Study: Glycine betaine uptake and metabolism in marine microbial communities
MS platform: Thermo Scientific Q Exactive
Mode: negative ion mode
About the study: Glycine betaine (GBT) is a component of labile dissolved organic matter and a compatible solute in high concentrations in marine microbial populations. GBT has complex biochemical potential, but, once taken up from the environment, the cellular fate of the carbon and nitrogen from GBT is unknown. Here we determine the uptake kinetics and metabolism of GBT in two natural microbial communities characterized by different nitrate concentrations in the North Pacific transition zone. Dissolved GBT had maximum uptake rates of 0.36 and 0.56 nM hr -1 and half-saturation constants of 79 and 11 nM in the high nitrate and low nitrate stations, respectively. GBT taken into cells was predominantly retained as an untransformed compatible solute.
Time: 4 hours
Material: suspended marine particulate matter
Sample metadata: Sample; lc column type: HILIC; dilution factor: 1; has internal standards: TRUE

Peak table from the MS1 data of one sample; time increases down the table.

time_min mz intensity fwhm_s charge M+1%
8.86 111.0189 8.3e4 14 - -
8.87 208.9342 1.7e5 17 - -
8.87 210.9313 1.1e5 7 - -
8.89 124.0506 1.2e5 6 - -
8.89 286.9124 8.2e4 6 - -
8.89 137.9397 6.7e4 9 - -
8.90 159.9046 2.4e5 16 - -
8.90 110.0348 1.0e5 6 - -
8.92 268.8013 1.6e5 20 - -
8.92 103.9978 1.5e5 11 - -
8.92 156.0424 1.2e5 16 - -
8.92 146.0238 9.0e4 17 - -
8.94 151.0253 3.1e5 26 - -
8.94 248.9249 1.4e5 8 - -
8.94 147.0667 1.3e5 9 - -
8.94 173.0823 1.0e5 17 - -
8.95 158.9082 1.6e5 22 - -
8.95 210.8419 1.0e5 5 - -
8.95 129.0912 1.0e5 10 - -
8.95 190.8445 8.0e4 18 - -
8.97 134.8641 5.7e5 72 - -
8.97 128.0344 8.0e4 9 - -
8.98 60.8697 6.0e5 9 - -
8.98 212.9478 2.5e5 25 - -
8.98 150.8858 1.5e5 26 - -
8.98 172.0623 1.3e5 7 - -
8.98 266.8039 1.2e5 23 - -
8.98 246.8067 1.1e5 21 - -
9.00 227.9994 1.6e5 18 - -
9.00 74.0235 8.7e4 14 - -
9.01 135.8937 4.4e5 6 - -
9.01 178.8583 2.5e5 5 - -
9.01 174.8603 2.0e5 21 - -
9.01 176.8582 1.8e5 11 - -
9.01 156.9968 1.7e5 26 - -
9.01 122.0349 1.7e5 18 - -
9.01 108.0191 1.5e5 10 - -
9.01 137.8908 1.5e5 14 - -
9.01 182.8609 1.4e5 9 - -
9.01 182.8561 1.3e5 25 - -
9.01 286.9118 1.2e5 10 - -
9.01 284.2681 9.6e4 17 - -
9.01 125.0346 9.5e4 7 - -
9.01 138.0187 9.1e4 40 - -
9.03 208.0612 8.0e4 17 - -
9.05 60.9474 2.3e5 16 - -
9.05 61.0359 2.0e5 25 - -
9.05 214.9449 1.3e5 24 - -
9.05 63.9995 1.0e5 8 - -
9.06 201.1128 1.3e5 9 - -
9.06 270.7982 1.1e5 24 - -
9.08 61.0044 1.8e5 7 - -
9.09 188.0924 1.4e5 14 - -
9.09 204.8249 1.2e5 20 - -
9.09 250.9219 7.8e4 12 - -
9.11 68.0130 1.8e5 12 - -
9.11 65.0133 1.6e5 12 - -
9.11 95.0239 1.4e5 17 - -
9.11 110.0348 1.3e5 8 - -
9.11 262.7842 1.2e5 23 - -
9.11 172.8298 9.8e4 6 - -
9.11 99.0189 8.8e4 15 - -
9.11 202.8280 7.0e4 15 - -
9.11 206.8219 6.7e4 8 - -
9.12 246.0573 2.7e5 62 - -
9.14 60.8696 3.8e5 7 - -
9.16 96.9210 3.1e5 40 - -
9.17 125.8991 4.9e4 6 - -
9.19 136.8621 3.0e5 72 - -
9.19 60.9567 1.5e5 14 - -
9.19 196.0643 9.6e4 27 - -
9.19 61.0100 9.5e4 7 - -
9.22 92.9588 1.8e5 44 - -
9.22 346.8722 7.0e4 8 - -
9.23 61.0271 1.8e5 18 - -
9.25 137.9396 7.6e4 11 - -
9.27 61.0040 1.2e5 17 - -
9.27 122.0348 9.5e4 16 - -
9.27 162.0666 7.7e4 7 - -
9.27 107.0239 7.3e4 9 - -
9.27 110.9335 4.6e4 6 - -
9.28 144.8688 6.0e5 32 - -
9.31 189.0776 7.1e4 9 - -
9.33 89.0232 5.5e4 9 - -
9.35 131.0354 2.8e5 12 - -
9.35 65.0134 1.2e5 7 - -
9.35 129.0910 9.5e4 19 - -
9.35 138.0663 7.6e4 25 - -
9.36 152.9950 2.7e5 11 - -
9.38 60.8696 3.5e5 7 - -
9.39 173.0818 1.3e5 19 - -
9.39 98.9729 1.0e5 45 - -
9.39 227.9969 9.4e4 21 - -
9.39 124.1208 6.6e4 13 - -
9.39 128.0342 4.5e4 6 - -
9.41 284.2680 5.9e4 28 - -
9.41 193.0503 5.1e4 9 - -
9.41 76.9688 4.3e4 11 - -
9.41 125.8988 2.9e4 6 - -
9.42 72.9419 5.6e5 12 - -
9.42 180.8590 3.5e5 4 - -
9.42 116.9275 2.7e5 4 - -
9.42 176.8585 2.0e5 5 - -
9.42 152.8712 1.6e5 5 - -
9.42 179.8595 1.5e5 7 - -
9.42 173.8282 6.0e4 13 - -
9.44 61.0009 4.4e5 5 - -
9.44 214.0804 9.4e4 15 - -
9.47 145.0511 5.6e5 19 - -
9.47 131.0354 4.5e5 4 - -
9.47 130.0401 3.4e5 4 - -
9.47 118.0400 2.9e5 13 - -
9.47 92.9588 1.7e5 20 - -
9.47 147.0667 1.5e5 24 - -
9.47 144.0558 1.4e5 17 - -
9.47 187.0618 1.1e5 21 - -
9.47 95.0239 9.9e4 19 - -
9.47 65.9972 9.9e4 20 - -
9.47 213.0887 9.7e4 8 - -
9.47 162.0665 9.3e4 8 - -
9.47 160.0620 8.8e4 8 - -
9.47 282.0847 8.4e4 15 - -
9.47 242.1041 5.3e4 8 - -
9.47 111.0553 4.9e4 12 - -
9.50 172.0277 6.3e4 16 - -
9.50 208.9023 6.1e4 26 - -
9.52 173.0461 1.0e5 19 - -
9.52 210.0781 9.4e4 6 - -
9.52 146.0350 9.1e4 8 - -
9.52 318.0613 9.0e4 15 - -
9.52 217.1079 6.9e4 9 - -
9.52 239.1056 6.7e4 15 - -
9.52 204.0887 5.2e4 8 - -
9.53 107.0356 5.7e5 5 - -
9.53 171.0661 3.5e5 12 - -
9.53 65.0134 2.7e5 8 - -
9.53 157.0512 2.6e5 12 - -
9.53 90.0086 1.8e5 8 - -
9.53 108.0192 1.4e5 8 - -
9.53 93.0082 1.4e5 9 - -
9.53 288.8773 1.1e5 28 - -
9.53 286.8803 1.1e5 35 - -
9.53 127.0754 1.0e5 11 - -
9.53 61.0050 8.4e4 8 - -
9.53 184.0622 7.1e4 10 - -
9.53 96.0080 6.7e4 28 - -
9.53 111.0189 6.6e4 18 - -
9.55 107.0240 1.4e5 18 - -
9.55 89.0232 4.8e4 21 - -
9.55 146.0239 4.7e4 9 - -
9.55 176.0461 3.3e4 8 - -
9.57 152.0015 1.4e5 29 - -
9.57 146.0715 9.0e4 32 - -
9.57 160.0508 7.5e4 10 - -
9.57 69.0082 6.5e4 15 - -
9.57 172.0067 6.1e4 20 - -
9.57 195.0440 5.5e4 6 - -
9.57 165.0775 4.4e4 16 - -
9.57 114.9006 4.3e4 6 - -
9.57 140.0456 3.8e4 8 - -
9.58 123.0190 4.5e4 11 - -
9.58 132.0292 4.4e4 13 - -
9.58 99.9247 4.3e4 9 - -
9.60 248.0534 1.2e5 54 - -
9.60 72.0079 3.8e4 7 - -
9.61 126.9026 2.1e5 38 - -
9.61 97.9720 1.5e5 38 - -
9.61 89.0133 6.5e4 18 - -
9.61 200.0937 5.8e4 17 - -
9.61 174.0777 3.9e4 8 - -
9.61 250.0490 3.7e4 9 - -
9.63 112.9845 1.6e5 45 - -
9.63 128.8996 1.5e5 30 - -
9.63 179.0344 6.1e4 9 - -
9.63 114.0550 3.6e4 11 - -
9.64 96.9766 7.4e4 11 - -
9.64 228.0889 4.8e4 10 - -
9.64 162.8382 3.7e4 11 - -
9.66 228.8656 4.9e4 19 - -
9.66 226.8685 3.7e4 16 - -
9.67 142.9720 2.0e5 19 - -
9.67 195.9757 1.9e5 17 - -
9.67 193.9787 1.5e5 14 - -
9.67 125.0346 6.7e4 19 - -
9.67 168.0328 5.7e4 9 - -
9.67 210.8992 5.4e4 23 - -
9.69 74.9390 2.0e5 20 - -
9.69 87.9715 1.7e5 14 - -
9.69 197.9727 1.2e5 15 - -
9.69 89.9685 1.0e5 18 - -
9.69 144.9690 8.4e4 14 - -
9.69 125.9454 6.1e4 6 - -
9.69 128.0091 4.0e4 13 - -
9.70 140.9749 1.7e5 18 - -
9.70 110.0348 1.2e5 15 - -
9.70 123.9483 5.9e4 14 - -
9.70 162.9815 4.0e4 7 - -
9.70 106.9215 3.4e4 7 - -
9.72 187.0970 2.2e5 16 - -
9.72 213.0883 6.6e4 5 - -
